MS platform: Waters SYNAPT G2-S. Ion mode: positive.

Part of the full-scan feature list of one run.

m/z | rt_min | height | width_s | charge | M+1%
394.2028 | 10.42 | 5.0e3 | 44 | - | -
422.2323 | 10.42 | 2.8e3 | 26 | - | -
173.0960 | 10.42 | 2.6e3 | 44 | - | -
159.0806 | 10.42 | 2.2e3 | 36 | - | -
207.1164 | 10.48 | 1.3e4 | 31 | - | -
189.0698 | 10.48 | 1.2e4 | 31 | - | -
205.1004 | 10.48 | 1.2e4 | 18 | - | -
221.1319 | 10.48 | 1.1e4 | 26 | - | -
191.0852 | 10.48 | 1.0e4 | 31 | - | -
202.0775 | 10.48 | 8.8e3 | 18 | - | -
392.1874 | 10.48 | 8.8e3 | 27 | - | -
192.0926 | 10.48 | 8.8e3 | 31 | - | -
219.1163 | 10.48 | 7.8e3 | 27 | - | -
247.1469 | 10.48 | 7.1e3 | 22 | - | -
203.0845 | 10.48 | 7.1e3 | 18 | - | -
233.1315 | 10.48 | 6.7e3 | 22 | - | -
206.1078 | 10.48 | 5.9e3 | 27 | - | -
208.1229 | 10.48 | 5.8e3 | 44 | - | -
190.0754 | 10.48 | 4.7e3 | 22 | - | -
250.1677 | 10.48 | 4.7e3 | 40 | - | -
222.1379 | 10.48 | 3.2e3 | 40 | - | -
234.1389 | 10.48 | 3.0e3 | 17 | - | -
137.0416 | 10.48 | 2.9e3 | 27 | - | -
334.1464 | 10.48 | 2.8e3 | 22 | - | -
171.0804 | 10.48 | 2.2e3 | 36 | - | -
464.3693 | 10.55 | 1.4e4 | 13 | - | -
154.0763 | 10.55 | 1.3e4 | 31 | - | -
328.1565 | 10.55 | 1.2e4 | 31 | - | -
462.8556 | 10.55 | 1.0e4 | 31 | - | -
342.1719 | 10.55 | 9.4e3 | 44 | - | -
182.1073 | 10.55 | 8.8e3 | 44 | - | -
356.1869 | 10.55 | 8.6e3 | 44 | - | -
169.0648 | 10.55 | 7.7e3 | 31 | - | -
163.0543 | 10.55 | 7.5e3 | 31 | - | -
150.0465 | 10.55 | 5.8e3 | 31 | - | -
164.0610 | 10.55 | 5.0e3 | 35 | - | -
330.1722 | 10.55 | 4.8e3 | 13 | - | -
151.0538 | 10.55 | 4.4e3 | 18 | - | -
209.0663 | 10.55 | 4.4e3 | 44 | - | -
199.1112 | 10.55 | 4.0e3 | 40 | - | -
264.1825 | 10.55 | 3.9e3 | 44 | - | -
318.1711 | 10.55 | 2.6e3 | 35 | - | -
408.2184 | 10.63 | 1.4e4 | 27 | - | -
168.0923 | 10.63 | 1.3e4 | 26 | - | -
255.1736 | 10.63 | 1.3e4 | 49 | 1 | 23
463.0140 | 10.63 | 1.1e4 | 31 | - | -
170.1070 | 10.63 | 1.0e4 | 26 | - | -
176.0619 | 10.63 | 1.0e4 | 26 | - | -
192.0807 | 10.63 | 9.9e3 | 26 | - | -
185.0956 | 10.63 | 9.2e3 | 31 | - | -
196.1229 | 10.63 | 8.2e3 | 31 | - | -
463.3868 | 10.63 | 7.9e3 | 31 | - | -
462.6801 | 10.63 | 7.8e3 | 35 | - | -
406.2031 | 10.63 | 7.7e3 | 44 | - | -
248.0945 | 10.63 | 7.1e3 | 44 | - | -
462.9790 | 10.63 | 7.0e3 | 31 | - | -
139.0543 | 10.63 | 6.9e3 | 31 | - | -
274.1100 | 10.63 | 6.5e3 | 26 | - | -
177.0689 | 10.63 | 6.5e3 | 26 | - | -
262.1100 | 10.63 | 6.3e3 | 26 | - | -
481.2370 | 10.63 | 5.6e3 | 18 | - | -
462.8047 | 10.63 | 5.4e3 | 18 | - | -
222.0788 | 10.63 | 4.2e3 | 44 | - | -
464.2106 | 10.63 | 3.8e3 | 35 | - | -
370.2018 | 10.63 | 3.8e3 | 44 | - | -
463.9223 | 10.63 | 3.1e3 | 18 | - | -
236.0945 | 10.63 | 2.7e3 | 40 | - | -
168.0810 | 10.70 | 1.2e4 | 49 | 1 | 17
265.1940 | 10.70 | 9.7e3 | 49 | 1 | 25
462.7028 | 10.70 | 7.1e3 | 35 | - | -
640.3443 | 10.70 | 6.5e3 | 27 | - | -
462.8957 | 10.70 | 6.5e3 | 18 | - | -
464.2282 | 10.70 | 6.1e3 | 18 | - | -
463.1832 | 10.78 | 1.1e4 | 36 | - | -
516.1841 | 10.78 | 3.7e3 | 49 | - | -
551.1976 | 10.78 | 3.6e3 | 23 | - | -
282.2288 | 10.78 | 2.5e3 | 23 | - | -
536.2390 | 10.85 | 1.3e4 | 40 | - | -
475.1688 | 10.85 | 9.3e3 | 14 | - | -
534.1939 | 10.85 | 3.3e3 | 18 | - | -
410.2673 | 10.93 | 1.4e4 | 17 | - | -
762.3929 | 10.93 | 1.1e4 | 17 | - | -
576.2336 | 10.93 | 6.5e3 | 22 | - | -
445.2543 | 11.00 | 1.1e4 | 17 | 1 | 44
534.2454 | 11.00 | 9.6e3 | 13 | - | -
448.3039 | 11.06 | 1.4e4 | 31 | - | -
377.2821 | 11.06 | 7.8e3 | 56 | - | -
673.2266 | 11.06 | 3.1e3 | 31 | - | -
379.2975 | 11.15 | 1.4e4 | 52 | - | -
133.1013 | 11.15 | 1.3e4 | 57 | - | -
269.1891 | 11.15 | 1.2e4 | 65 | - | -
518.2506 | 11.15 | 1.2e4 | 17 | - | -
459.3072 | 11.15 | 1.2e4 | 43 | - | -
536.2629 | 11.15 | 9.2e3 | 18 | - | -
191.1426 | 11.15 | 9.1e3 | 35 | - | -
569.3082 | 11.15 | 8.9e3 | 18 | - | -
233.1528 | 11.15 | 7.1e3 | 77 | - | -
235.1686 | 11.15 | 7.1e3 | 54 | - | -
473.2868 | 11.15 | 7.1e3 | 22 | - | -
163.1482 | 11.15 | 6.5e3 | 57 | - | -
249.1837 | 11.15 | 5.5e3 | 31 | - | -
187.1113 | 11.15 | 4.4e3 | 87 | - | -
367.2972 | 11.21 | 1.5e4 | 18 | - | -
129.0693 | 11.21 | 1.3e4 | 52 | - | -
645.3217 | 11.21 | 1.3e4 | 31 | 1 | 45
267.1732 | 11.21 | 1.2e4 | 23 | - | -
323.2354 | 11.21 | 1.2e4 | 18 | - | -
451.2812 | 11.21 | 1.1e4 | 57 | - | -
279.2097 | 11.21 | 1.0e4 | 65 | - | -
528.3278 | 11.21 | 8.6e3 | 43 | - | -
483.2708 | 11.21 | 8.5e3 | 18 | - | -
375.3029 | 11.21 | 8.2e3 | 45 | - | -
121.1014 | 11.21 | 7.9e3 | 61 | - | -
657.3209 | 11.21 | 6.1e3 | 22 | - | -
283.2045 | 11.21 | 5.6e3 | 114 | - | -
405.2765 | 11.21 | 5.5e3 | 70 | - | -
311.2357 | 11.21 | 5.4e3 | 23 | - | -
361.2868 | 11.21 | 4.9e3 | 54 | - | -
475.3007 | 11.21 | 4.9e3 | 34 | - | -
257.1894 | 11.30 | 1.4e4 | 22 | - | -
177.1271 | 11.30 | 1.4e4 | 27 | - | -
571.3234 | 11.30 | 1.4e4 | 23 | - | -
135.1168 | 11.30 | 1.3e4 | 40 | - | -
163.1116 | 11.30 | 1.2e4 | 14 | - | -
243.2099 | 11.30 | 1.1e4 | 27 | - | -
149.1325 | 11.30 | 1.1e4 | 40 | - | -
217.1583 | 11.30 | 8.2e3 | 61 | - | -
602.3398 | 11.30 | 7.0e3 | 26 | - | -
587.3178 | 11.30 | 6.1e3 | 26 | - | -
205.1584 | 11.30 | 3.5e3 | 109 | - | -
455.2757 | 11.36 | 1.4e4 | 34 | - | -
525.2827 | 11.36 | 1.2e4 | 22 | - | -
435.2870 | 11.36 | 1.1e4 | 86 | - | -
433.3280 | 11.36 | 7.4e3 | 31 | - | -
421.2701 | 11.36 | 7.0e3 | 95 | - | -
297.2202 | 11.44 | 1.5e4 | 31 | - | -
449.3024 | 11.44 | 1.3e4 | 36 | - | -
229.1941 | 11.44 | 8.7e3 | 31 | - | -
231.1737 | 11.44 | 8.6e3 | 49 | - | -
203.1427 | 11.44 | 7.8e3 | 43 | - | -
465.2127 | 11.44 | 6.7e3 | 35 | - | -
131.0857 | 11.51 | 1.3e4 | 57 | - | -
288.2885 | 11.51 | 1.2e4 | 17 | - | -
659.3344 | 11.51 | 8.7e3 | 39 | - | -
109.1015 | 11.51 | 6.8e3 | 83 | - | -
675.3656 | 11.51 | 5.5e3 | 43 | - | -
299.1994 | 11.57 | 1.2e4 | 22 | - | -
287.1993 | 11.57 | 1.0e4 | 61 | - | -
533.3089 | 11.57 | 9.3e3 | 31 | - | -
107.0858 | 11.57 | 8.4e3 | 74 | - | -
219.1375 | 11.57 | 4.8e3 | 47 | - | -
219.1736 | 11.57 | 4.3e3 | 82 | - | -
589.3339 | 11.66 | 1.3e4 | 34 | 1 | 45
357.2769 | 11.66 | 1.3e4 | 34 | - | -
457.2921 | 11.66 | 1.2e4 | 52 | - | -
608.2951 | 11.66 | 1.1e4 | 48 | - | -
664.3682 | 11.66 | 6.6e3 | 43 | - | -
118.0654 | 11.66 | 5.3e3 | 65 | - | -
439.2817 | 11.72 | 1.3e4 | 57 | - | -
391.2977 | 11.72 | 1.3e4 | 36 | - | -
591.3484 | 11.72 | 1.1e4 | 31 | - | -
627.3119 | 11.72 | 8.9e3 | 22 | - | -
582.3138 | 11.72 | 7.9e3 | 27 | - | -
177.1637 | 11.72 | 4.7e3 | 66 | - | -
424.2903 | 11.72 | 3.5e3 | 44 | - | -
289.2152 | 11.80 | 1.5e4 | 30 | - | -
325.2514 | 11.80 | 1.4e4 | 18 | - | -
584.3271 | 11.80 | 1.4e4 | 43 | - | -
445.3282 | 11.80 | 1.3e4 | 30 | - | -
560.2970 | 11.80 | 1.2e4 | 23 | - | -
269.2256 | 11.80 | 1.2e4 | 18 | - | -
267.2099 | 11.80 | 1.2e4 | 39 | - | -
617.3612 | 11.80 | 9.5e3 | 30 | - | -
424.3267 | 11.80 | 8.1e3 | 34 | - | -
123.1171 | 11.80 | 7.9e3 | 39 | - | -
311.2359 | 11.80 | 6.9e3 | 18 | - | -
273.2199 | 11.80 | 5.1e3 | 74 | - | -
369.3135 | 11.87 | 1.1e4 | 27 | - | -
149.0962 | 11.87 | 5.0e3 | 83 | - | -
450.2686 | 11.87 | 4.0e3 | 26 | - | -
441.2972 | 11.95 | 1.5e4 | 74 | - | -
632.2972 | 11.95 | 1.2e4 | 21 | - | -
619.3776 | 11.95 | 1.1e4 | 30 | - | -
315.0525 | 11.95 | 1.0e4 | 39 | 1 | 28
273.0060 | 11.95 | 3.8e3 | 30 | - | -
428.3216 | 12.02 | 1.2e4 | 30 | - | -
446.2955 | 12.02 | 9.5e3 | 25 | - | -
117.0701 | 12.02 | 8.2e3 | 126 | - | -
516.2722 | 12.08 | 9.3e3 | 13 | - | -
351.2671 | 12.08 | 8.6e3 | 30 | - | -
507.3304 | 12.08 | 7.0e3 | 21 | - | -
496.3381 | 12.08 | 4.5e3 | 47 | - | -
257.1891 | 12.08 | 3.4e3 | 39 | - | -
221.0806 | 12.16 | 1.1e4 | 35 | - | -
508.3014 | 12.16 | 1.0e4 | 78 | - | -
367.2613 | 12.16 | 8.5e3 | 30 | - | -
253.9962 | 12.16 | 7.4e3 | 43 | - | -
194.9594 | 12.16 | 7.3e3 | 43 | - | -
563.3519 | 12.16 | 5.4e3 | 25 | - | -
196.9747 | 12.16 | 5.2e3 | 39 | - | -
